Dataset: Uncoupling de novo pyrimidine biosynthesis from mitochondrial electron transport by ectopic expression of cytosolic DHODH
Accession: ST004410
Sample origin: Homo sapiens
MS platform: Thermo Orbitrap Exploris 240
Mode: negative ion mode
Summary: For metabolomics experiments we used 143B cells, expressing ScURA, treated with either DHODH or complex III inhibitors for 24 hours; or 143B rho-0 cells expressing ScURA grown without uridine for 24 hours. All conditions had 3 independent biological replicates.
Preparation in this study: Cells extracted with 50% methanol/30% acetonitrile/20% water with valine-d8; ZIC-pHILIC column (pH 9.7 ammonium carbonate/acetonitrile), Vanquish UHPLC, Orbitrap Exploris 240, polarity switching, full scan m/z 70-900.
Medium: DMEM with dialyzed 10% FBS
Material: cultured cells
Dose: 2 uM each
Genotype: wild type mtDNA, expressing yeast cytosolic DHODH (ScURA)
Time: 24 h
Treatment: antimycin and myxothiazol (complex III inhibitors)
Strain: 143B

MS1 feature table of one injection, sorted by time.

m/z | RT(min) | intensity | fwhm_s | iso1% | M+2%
281.161 | 1.62 | 1.6e5 | 9 | - | -
122.967 | 1.64 | 1.4e5 | 7 | - | -
316.080 | 1.65 | 1.4e5 | 7 | - | -
117.056 | 1.65 | 1.3e5 | 8 | - | -
430.993 | 1.67 | 2.6e5 | 26 | - | -
353.048 | 1.68 | 1.4e6 | 13 | 20 | -
437.213 | 1.68 | 1.0e6 | 7 | 27 | -
262.067 | 1.68 | 2.3e5 | 9 | - | -
159.066 | 1.68 | 2.2e5 | 7 | - | -
281.099 | 1.70 | 5.6e5 | 8 | - | -
183.066 | 1.70 | 2.5e5 | 13 | - | -
429.191 | 1.70 | 1.6e5 | 7 | - | -
240.085 | 1.73 | 5.3e5 | 9 | - | -
88.040 | 1.73 | 2.0e5 | 15 | - | -
102.056 | 1.74 | 2.0e5 | 14 | - | -
91.022 | 1.76 | 9.2e5 | 110 | - | -
60.009 | 1.78 | 2.7e5 | 47 | - | -
169.098 | 1.79 | 3.1e5 | 12 | - | -
255.224 | 1.79 | 1.4e5 | 7 | - | -
99.009 | 1.79 | 1.4e5 | 9 | - | -
171.066 | 1.82 | 1.9e5 | 9 | - | -
285.271 | 1.82 | 1.7e5 | 21 | - | -
96.009 | 1.82 | 1.1e5 | 9 | - | -
60.986 | 1.84 | 5.4e5 | 7 | - | -
199.134 | 1.84 | 2.2e5 | 11 | - | -
74.025 | 1.84 | 2.0e5 | 44 | - | -
61.000 | 1.85 | 5.5e5 | 9 | - | -
237.134 | 1.85 | 2.1e5 | 22 | - | -
206.047 | 1.87 | 4.4e5 | 21 | - | -
188.939 | 1.88 | 1.5e5 | 14 | - | -
162.960 | 1.90 | 2.5e5 | 24 | - | -
281.161 | 1.90 | 1.5e5 | 13 | - | -
377.982 | 1.90 | 1.5e5 | 14 | - | -
122.968 | 1.92 | 2.2e5 | 29 | - | -
61.011 | 1.92 | 1.3e5 | 6 | - | -
68.996 | 1.93 | 2.3e5 | 9 | - | -
162.982 | 1.95 | 2.7e5 | 58 | - | -
283.119 | 1.96 | 2.2e5 | 12 | - | -
71.014 | 1.96 | 2.1e5 | 21 | - | -
168.050 | 1.96 | 1.4e5 | 9 | - | -
84.009 | 1.99 | 2.9e5 | 9 | - | -
228.932 | 1.99 | 2.4e5 | 34 | - | -
312.011 | 2.01 | 2.8e5 | 26 | - | -
219.107 | 2.03 | 2.3e5 | 9 | - | -
290.029 | 2.04 | 2.2e5 | 37 | - | -
547.266 | 2.04 | 1.9e5 | 13 | - | -
114.020 | 2.04 | 8.9e4 | 9 | - | -
199.000 | 2.07 | 3.1e5 | 33 | - | -
100.986 | 2.09 | 3.0e5 | 16 | - | -
102.064 | 2.09 | 1.7e5 | 7 | - | -
166.994 | 2.13 | 1.4e5 | 8 | - | -
487.192 | 2.13 | 1.1e5 | 5 | - | -
60.986 | 2.17 | 4.6e5 | 6 | - | -
98.949 | 2.18 | 3.4e5 | 7 | - | -
115.004 | 2.18 | 2.5e5 | 63 | - | -
60.981 | 2.18 | 1.8e5 | 27 | - | -
285.271 | 2.18 | 1.4e5 | 7 | - | -
430.992 | 2.20 | 1.8e5 | 13 | - | -
185.155 | 2.21 | 1.7e5 | 27 | - | -
146.025 | 2.23 | 1.3e5 | 12 | - | -
89.043 | 2.24 | 2.9e5 | 15 | - | -
128.997 | 2.26 | 4.3e5 | 15 | - | -
213.150 | 2.26 | 1.7e5 | 8 | - | -
143.108 | 2.28 | 2.4e5 | 34 | - | -
199.134 | 2.28 | 1.6e5 | 14 | - | -
102.064 | 2.28 | 1.4e5 | 6 | - | -
99.045 | 2.28 | 1.1e5 | 10 | - | -
75.011 | 2.29 | 4.1e5 | 5 | - | -
185.082 | 2.29 | 1.2e5 | 5 | - | -
237.134 | 2.31 | 2.1e5 | 13 | - | -
98.967 | 2.31 | 1.9e5 | 8 | - | -
281.161 | 2.31 | 1.6e5 | 20 | - | -
169.087 | 2.31 | 1.2e5 | 6 | - | -
60.986 | 2.32 | 5.6e5 | 8 | - | -
178.903 | 2.32 | 1.9e5 | 9 | - | -
221.155 | 2.34 | 2.3e5 | 22 | - | -
108.996 | 2.34 | 2.1e5 | 11 | - | -
269.249 | 2.35 | 2.2e5 | 34 | - | -
293.176 | 2.42 | 3.7e5 | 21 | - | -
235.121 | 2.42 | 3.5e5 | 17 | - | -
129.092 | 2.42 | 1.4e5 | 10 | - | -
116.929 | 2.42 | 1.3e5 | 6 | - | -
325.184 | 2.43 | 4.6e5 | 10 | - | -
138.020 | 2.43 | 2.6e5 | 14 | - | -
154.087 | 2.43 | 2.0e5 | 15 | - | -
297.153 | 2.43 | 1.3e5 | 7 | - | -
239.140 | 2.45 | 4.1e5 | 24 | - | -
115.076 | 2.45 | 3.7e5 | 13 | - | -
213.186 | 2.45 | 2.1e5 | 27 | - | -
311.169 | 2.46 | 3.1e5 | 23 | - | -
115.040 | 2.48 | 1.7e6 | 8 | - | -
454.317 | 2.48 | 8.9e5 | 6 | - | -
283.119 | 2.48 | 6.5e5 | 5 | - | -
224.165 | 2.48 | 5.4e5 | 3 | - | -
304.167 | 2.48 | 5.2e5 | 4 | - | -
171.066 | 2.48 | 4.7e5 | 6 | - | -
143.071 | 2.48 | 4.6e5 | 7 | - | -
202.108 | 2.48 | 3.7e5 | 3 | - | -
169.087 | 2.48 | 1.7e5 | 5 | - | -
260.129 | 2.48 | 1.7e5 | 8 | - | -
426.285 | 2.49 | 1.5e6 | 28 | - | -
252.088 | 2.49 | 1.2e6 | 3 | - | -
129.056 | 2.49 | 1.2e6 | 4 | - | -
85.029 | 2.49 | 1.2e6 | 5 | - | -
87.045 | 2.49 | 9.8e5 | 4 | - | -
134.047 | 2.49 | 6.5e5 | 5 | - | -
187.098 | 2.49 | 4.2e5 | 5 | - | -
217.119 | 2.49 | 4.0e5 | 4 | - | -
258.146 | 2.49 | 2.2e5 | 4 | - | -
127.040 | 2.49 | 1.8e5 | 5 | - | -
213.124 | 2.49 | 1.6e5 | 6 | - | -
71.014 | 2.53 | 1.4e5 | 15 | - | -
60.987 | 2.54 | 6.7e5 | 4 | - | -
61.000 | 2.56 | 7.2e5 | 7 | - | -
89.043 | 2.57 | 2.2e5 | 15 | - | -
68.996 | 2.57 | 2.0e5 | 34 | - | -
206.047 | 2.59 | 2.7e5 | 12 | - | -
131.071 | 2.59 | 2.4e5 | 13 | - | -
235.121 | 2.59 | 2.1e5 | 7 | - | -
192.034 | 2.60 | 6.0e5 | 10 | - | -
178.903 | 2.60 | 2.0e5 | 15 | - | -
102.056 | 2.60 | 1.6e5 | 8 | - | -
98.967 | 2.63 | 1.6e5 | 10 | - | -
427.289 | 2.65 | 3.2e5 | 24 | - | -
100.986 | 2.65 | 1.6e5 | 18 | - | -
204.067 | 2.67 | 1.3e5 | 8 | - | -
269.249 | 2.70 | 1.8e5 | 14 | - | -
236.060 | 2.73 | 2.4e5 | 11 | - | -
165.041 | 2.73 | 2.2e5 | 44 | - | -
60.968 | 2.73 | 1.8e5 | 13 | - | -
61.009 | 2.73 | 1.7e5 | 21 | - | -
281.161 | 2.76 | 1.7e5 | 10 | - | -
218.110 | 2.77 | 2.5e5 | 4 | - | -
437.203 | 2.79 | 1.8e5 | 15 | - | -
226.865 | 2.81 | 2.8e5 | 9 | - | -
241.089 | 2.81 | 2.2e5 | 14 | - | -
220.110 | 2.81 | 1.9e5 | 7 | - | -
115.004 | 2.81 | 1.5e5 | 9 | - | -
459.195 | 2.82 | 1.7e6 | 11 | - | -
88.040 | 2.82 | 6.6e5 | 13 | - | -
481.177 | 2.82 | 3.4e5 | 14 | - | -
522.220 | 2.82 | 3.0e5 | 15 | - | -
475.169 | 2.82 | 1.2e5 | 6 | - | -
316.080 | 2.84 | 2.7e5 | 19 | - | -
700.288 | 2.84 | 2.3e5 | 13 | - | -
670.283 | 2.84 | 2.1e5 | 10 | - | -
219.101 | 2.84 | 1.8e5 | 16 | - | -
185.155 | 2.85 | 1.8e5 | 8 | - | -
281.099 | 2.87 | 1.1e6 | 16 | - | -
429.191 | 2.87 | 6.8e5 | 13 | 22 | -
303.081 | 2.87 | 3.4e5 | 19 | - | -
260.123 | 2.87 | 2.2e5 | 13 | - | -
544.202 | 2.87 | 2.0e5 | 9 | - | -
240.085 | 2.88 | 1.3e6 | 22 | - | -
262.067 | 2.88 | 4.4e5 | 13 | - | -
460.199 | 2.88 | 3.4e5 | 13 | - | -
303.110 | 2.88 | 2.8e5 | 13 | - | -
451.172 | 2.88 | 1.7e5 | 15 | - | -
164.002 | 2.90 | 3.8e5 | 7 | - | -
130.051 | 2.90 | 2.8e5 | 19 | - | -
318.029 | 2.93 | 8.4e5 | 5 | - | -
259.120 | 2.95 | 8.8e5 | 16 | - | -
131.071 | 2.98 | 1.4e5 | 10 | - | -
170.028 | 2.98 | 8.8e4 | 7 | - | -
60.987 | 2.99 | 6.5e5 | 17 | - | -
115.004 | 2.99 | 1.7e5 | 15 | - | -
100.986 | 2.99 | 1.6e5 | 17 | - | -
143.108 | 3.01 | 2.3e5 | 16 | - | -
190.072 | 3.02 | 4.8e5 | 9 | - | -
213.186 | 3.02 | 1.9e5 | 17 | - | -
167.058 | 3.04 | 1.6e5 | 11 | - | -
60.999 | 3.07 | 5.6e5 | 10 | - | -
206.047 | 3.07 | 2.9e5 | 15 | - | -
269.248 | 3.07 | 1.3e5 | 7 | - | -
94.981 | 3.09 | 7.8e5 | 82 | - | -
228.127 | 3.09 | 6.3e5 | 15 | - | -
190.072 | 3.13 | 5.1e5 | 9 | - | -
71.014 | 3.13 | 1.6e5 | 27 | - | -
74.025 | 3.15 | 1.8e5 | 11 | - | -
373.083 | 3.18 | 3.1e5 | 19 | - | -
216.088 | 3.18 | 2.1e5 | 10 | - | -
205.160 | 3.20 | 2.9e5 | 14 | - | -
181.051 | 3.21 | 1.1e6 | 16 | - | -
325.184 | 3.23 | 3.0e5 | 15 | - | -
281.161 | 3.26 | 2.1e5 | 23 | - | -
61.007 | 3.26 | 1.7e5 | 8 | - | -
80.965 | 3.27 | 6.9e5 | 40 | - | -
68.996 | 3.27 | 2.3e5 | 24 | - | -
131.071 | 3.27 | 1.5e5 | 9 | - | -
171.066 | 3.27 | 1.4e5 | 9 | - | -
121.029 | 3.29 | 1.5e5 | 6 | - | -
61.000 | 3.31 | 6.5e5 | 8 | - | -
60.986 | 3.31 | 4.4e5 | 8 | - | -
237.134 | 3.31 | 2.1e5 | 27 | - | -
115.004 | 3.35 | 2.2e5 | 10 | - | -
213.150 | 3.35 | 2.0e5 | 8 | - | -
255.982 | 3.35 | 1.6e5 | 6 | - | -
87.045 | 3.38 | 2.9e5 | 32 | - | -
187.042 | 3.40 | 1.2e6 | 5 | - | -
169.098 | 3.40 | 1.8e5 | 24 | - | -
